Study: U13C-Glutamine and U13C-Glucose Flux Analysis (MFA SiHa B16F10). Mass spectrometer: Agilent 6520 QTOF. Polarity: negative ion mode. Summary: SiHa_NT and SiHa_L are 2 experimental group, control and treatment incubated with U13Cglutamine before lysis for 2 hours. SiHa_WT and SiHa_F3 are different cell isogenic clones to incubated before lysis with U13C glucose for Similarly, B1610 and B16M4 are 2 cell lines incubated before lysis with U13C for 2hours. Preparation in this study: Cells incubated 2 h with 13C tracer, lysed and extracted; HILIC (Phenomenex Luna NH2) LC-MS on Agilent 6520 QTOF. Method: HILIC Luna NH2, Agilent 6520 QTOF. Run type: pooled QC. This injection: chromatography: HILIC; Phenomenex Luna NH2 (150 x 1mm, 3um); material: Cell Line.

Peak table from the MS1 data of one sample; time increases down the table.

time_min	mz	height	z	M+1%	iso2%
10.17	317.096	1.9e3	-	-	-
10.17	369.240	1.8e3	1	26	-
10.17	364.125	1.5e3	-	-	-
10.17	333.098	1.4e3	-	-	-
10.17	195.035	1.4e3	-	-	-
10.17	402.139	1.3e3	-	-	-
10.19	330.918	4.1e3	-	-	-
10.19	329.093	3.7e3	-	-	-
10.19	331.102	3.5e3	-	-	-
10.19	388.130	3.4e3	-	-	-
10.19	332.916	2.0e3	1	24	-
10.19	415.175	1.6e3	-	-	-
10.19	290.067	1.4e3	-	-	-
10.19	339.044	1.4e3	-	-	-
10.19	297.144	1.2e3	-	-	-
10.20	251.113	1.7e3	-	-	-
10.20	210.930	1.5e3	-	-	-
10.20	198.954	1.3e3	-	-	-
10.22	982.995	2.0e3	-	-	-
10.22	958.972	1.5e3	-	-	-
10.22	303.084	1.5e3	-	-	-
10.22	391.128	1.2e3	-	-	-
10.22	422.110	1.2e3	-	-	-
10.24	263.160	1.8e3	-	-	-
10.24	262.059	1.2e3	-	-	-
10.25	219.079	4.0e3	-	-	-
10.25	300.039	3.3e3	-	-	-
10.25	217.115	2.1e3	-	-	-
10.25	486.243	1.2e3	-	-	-
10.27	431.177	1.4e3	-	-	-
10.27	831.458	1.2e3	1	76	-
10.29	304.079	2.4e3	-	-	-
10.29	768.551	2.1e3	-	-	-
10.29	303.078	1.2e3	-	-	-
10.30	298.990	3.0e3	-	-	-
10.30	208.070	2.9e3	-	-	-
10.30	148.990	1.5e3	-	-	-
10.30	222.012	1.5e3	-	-	-
10.30	272.120	1.2e3	-	-	-
10.32	309.082	3.9e3	-	-	-
10.32	227.031	3.1e3	-	-	-
10.32	312.090	2.3e3	-	-	-
10.32	225.085	2.2e3	-	-	-
10.32	269.978	1.9e3	-	-	-
10.32	117.034	1.7e3	-	-	-
10.32	830.958	1.3e3	1	74	-
10.32	294.079	1.2e3	-	-	-
10.34	302.000	3.5e3	-	-	-
10.34	114.024	2.2e3	-	-	-
10.34	236.059	1.4e3	-	-	-
10.35	131.047	1.8e3	-	-	-
10.35	317.102	1.5e3	-	-	-
10.35	291.095	1.2e3	-	-	-
10.37	524.298	3.4e3	-	-	-
10.37	137.035	2.0e3	-	-	-
10.37	130.050	1.5e3	-	-	-
10.37	89.025	1.3e3	-	-	-
10.39	291.996	3.2e3	-	-	-
10.39	405.070	3.2e3	1	28	24
10.39	422.103	2.4e3	-	-	-
10.39	279.069	2.3e3	-	-	-
10.39	196.008	1.7e3	-	-	-
10.39	408.081	1.7e3	-	-	-
10.39	282.078	1.2e3	-	-	-
10.40	419.089	3.1e3	-	-	-
10.40	272.984	1.9e3	-	-	-
10.40	1010.026	1.5e3	-	-	-
10.40	421.101	1.4e3	-	-	-
10.40	287.988	1.3e3	-	-	-
10.40	297.031	1.3e3	-	-	-
10.42	146.044	2.9e3	-	-	-
10.42	290.997	1.2e3	-	-	-
10.44	316.120	3.3e3	-	-	-
10.44	420.101	3.0e3	-	-	-
10.44	423.106	2.0e3	-	-	-
10.44	525.291	1.2e3	-	-	-
10.45	319.131	2.3e3	-	-	-
10.45	272.002	1.9e3	-	-	-
10.47	316.118	3.6e3	-	-	-
10.50	550.184	1.3e3	-	-	-
10.52	522.282	2.6e3	-	-	-
10.54	216.085	3.6e3	-	-	-
10.54	164.038	2.2e3	-	-	-
10.57	212.022	4.0e3	-	-	-
10.57	276.060	2.3e3	-	-	-
10.57	548.176	2.1e3	-	-	-
10.57	140.011	2.0e3	-	-	-
10.57	225.090	1.8e3	-	-	-
10.57	442.133	1.5e3	-	-	-
10.57	278.062	1.3e3	-	-	-
10.57	144.029	1.2e3	-	-	-
10.59	304.068	3.0e3	1	34	-
10.59	451.178	1.8e3	-	-	-
10.59	446.185	1.7e3	-	-	-
10.59	331.112	1.3e3	-	-	-
10.59	433.161	1.3e3	1	42	-
10.59	523.284	1.2e3	-	-	-
10.60	465.170	1.9e3	-	-	-
10.60	272.010	1.5e3	-	-	-
10.60	444.203	1.5e3	-	-	-
10.62	248.972	3.1e3	-	-	-
10.62	217.066	1.6e3	-	-	-
10.62	550.179	1.3e3	-	-	-
10.62	401.056	1.2e3	-	-	-
10.64	157.123	1.6e3	-	-	-
10.64	244.100	1.1e3	-	-	-
10.65	804.601	1.7e3	-	-	-
10.65	276.066	1.6e3	-	-	-
10.67	208.071	2.1e3	-	-	-
10.67	173.956	1.6e3	-	-	-
10.70	130.042	1.4e3	-	-	-
10.70	399.058	1.4e3	-	-	-
10.70	272.100	1.3e3	-	-	-
10.74	129.042	2.3e3	-	-	-
10.74	192.070	1.4e3	-	-	-
10.75	372.108	4.1e3	-	-	-
10.75	380.093	1.6e3	-	-	-
10.75	211.073	1.5e3	-	-	-
10.75	309.113	1.3e3	-	-	-
10.75	253.021	1.3e3	-	-	-
10.80	289.061	2.1e3	-	-	-
10.80	439.165	1.3e3	-	-	-
10.80	331.267	1.2e3	-	-	-
10.82	345.099	1.2e3	-	-	-
10.84	177.041	1.7e3	-	-	-
10.90	292.891	2.3e3	-	-	-
10.90	336.899	1.8e3	-	-	-
10.90	155.947	1.5e3	-	-	-
10.92	334.144	1.2e3	-	-	-
10.94	185.023	2.3e3	-	-	-
10.94	275.107	2.1e3	-	-	-
10.94	174.060	1.6e3	-	-	-
10.94	816.577	1.3e3	1	57	-
10.95	188.034	1.2e3	-	-	-
10.97	285.099	3.6e3	-	-	-
10.99	215.036	1.4e3	-	-	-
10.99	263.005	1.3e3	-	-	-
11.00	248.974	2.0e3	-	-	-
11.02	193.054	3.4e3	-	-	-
11.02	74.026	2.9e3	-	-	-
11.02	842.594	1.2e3	-	-	-
11.05	177.042	1.8e3	-	-	-
11.05	253.020	1.6e3	-	-	-
11.07	173.055	1.8e3	-	-	-
11.07	192.069	1.7e3	-	-	-
11.07	217.085	1.6e3	-	-	-
11.07	116.069	1.4e3	-	-	-
11.09	116.036	3.1e3	-	-	-
11.10	195.043	2.5e3	-	-	-
11.12	249.038	2.9e3	-	-	-
11.12	203.067	2.0e3	-	-	-
11.12	956.973	1.3e3	-	-	-
11.14	187.074	1.3e3	-	-	-
11.15	325.030	2.0e3	-	-	-
11.15	318.149	1.5e3	-	-	-
11.17	345.092	2.2e3	-	-	-
11.17	233.046	1.7e3	-	-	-
11.17	261.056	1.5e3	-	-	-
11.17	285.047	1.4e3	-	-	-
11.17	288.067	1.2e3	-	-	-
11.19	274.054	2.0e3	-	-	-
11.19	276.050	1.2e3	-	-	-
11.20	287.140	1.9e3	-	-	-
11.20	134.973	1.2e3	-	-	-
11.25	233.048	1.7e3	-	-	-
11.27	156.952	2.0e3	-	-	-
11.27	211.003	1.3e3	-	-	-
11.29	287.143	1.9e3	-	-	-
11.30	177.039	2.2e3	-	-	-
11.30	254.908	1.9e3	-	-	-
11.30	216.023	1.8e3	-	-	-
11.30	176.929	1.6e3	-	-	-
11.32	289.065	2.3e3	-	-	-
11.32	374.891	1.3e3	-	-	-
11.34	116.965	3.0e3	-	-	-
11.34	314.927	1.5e3	-	-	-
11.34	157.123	1.3e3	-	-	-
11.34	294.900	1.2e3	-	-	-
11.35	336.907	2.2e3	-	-	-
11.35	294.902	1.3e3	-	-	-
11.35	253.022	1.3e3	-	-	-
11.37	352.859	1.2e3	-	-	-
11.39	188.940	2.7e3	-	-	-
11.39	254.906	2.1e3	-	-	-
11.40	257.048	3.2e3	-	-	-
11.40	196.075	1.4e3	-	-	-
11.40	202.055	1.3e3	-	-	-
11.47	146.035	1.7e3	-	-	-
11.47	436.866	1.6e3	-	-	-
11.50	156.949	1.2e3	-	-	-
11.52	270.942	1.4e3	-	-	-
11.54	247.039	4.1e3	1	16	-
11.55	139.043	3.9e3	-	-	-
11.55	298.102	1.6e3	-	-	-
11.55	274.063	1.2e3	-	-	-
11.60	257.050	3.1e3	-	-	-
11.62	217.101	1.3e3	-	-	-
11.64	211.076	1.5e3	-	-	-
11.65	325.031	1.1e3	-	-	-
11.67	339.047	1.7e3	-	-	-
